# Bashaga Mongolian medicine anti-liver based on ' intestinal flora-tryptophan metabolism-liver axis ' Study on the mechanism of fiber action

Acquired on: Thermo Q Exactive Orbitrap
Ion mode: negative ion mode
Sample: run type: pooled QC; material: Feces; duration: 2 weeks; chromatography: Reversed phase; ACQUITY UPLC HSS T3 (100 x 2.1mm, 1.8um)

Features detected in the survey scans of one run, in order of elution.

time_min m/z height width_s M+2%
9.77 461.328 1.4e5 9 -
9.77 393.137 1.1e5 7 -
9.77 176.842 8.5e4 26 -
9.77 148.918 7.9e4 80 -
9.77 120.895 7.5e4 21 -
9.77 512.304 7.2e4 13 -
9.77 326.903 5.6e4 67 -
9.77 148.969 4.8e4 17 -
9.77 457.333 4.6e4 15 -
9.77 356.047 4.4e4 24 -
9.77 178.839 2.2e4 15 -
9.80 132.922 4.8e5 39 -
9.80 406.145 3.7e5 9 -
9.80 607.458 3.7e5 19 -
9.80 106.040 1.8e5 11 -
9.80 438.059 1.2e5 9 -
9.80 440.056 1.1e5 9 -
9.80 535.349 1.1e5 13 -
9.80 639.484 7.8e4 11 -
9.80 382.296 7.8e4 17 -
9.80 115.915 7.3e4 60 -
9.80 587.431 6.1e4 21 -
9.80 434.336 6.1e4 9 -
9.80 459.348 5.9e4 15 -
9.80 329.028 5.8e4 19 -
9.80 629.439 5.1e4 19 -
9.80 595.234 4.8e4 24 -
9.80 685.379 3.9e4 9 -
9.80 198.933 3.2e4 13 -
9.80 464.284 3.1e4 22 -
9.80 100.925 2.9e4 26 -
9.84 469.332 4.2e5 13 -
9.84 516.108 1.8e5 11 -
9.84 609.473 1.2e5 11 -
9.84 532.327 8.3e4 6 -
9.84 385.169 7.1e4 13 -
9.84 165.928 3.2e4 13 -
9.84 207.931 2.5e4 26 -
9.84 159.886 2.5e4 24 -
9.87 473.327 4.4e5 15 -
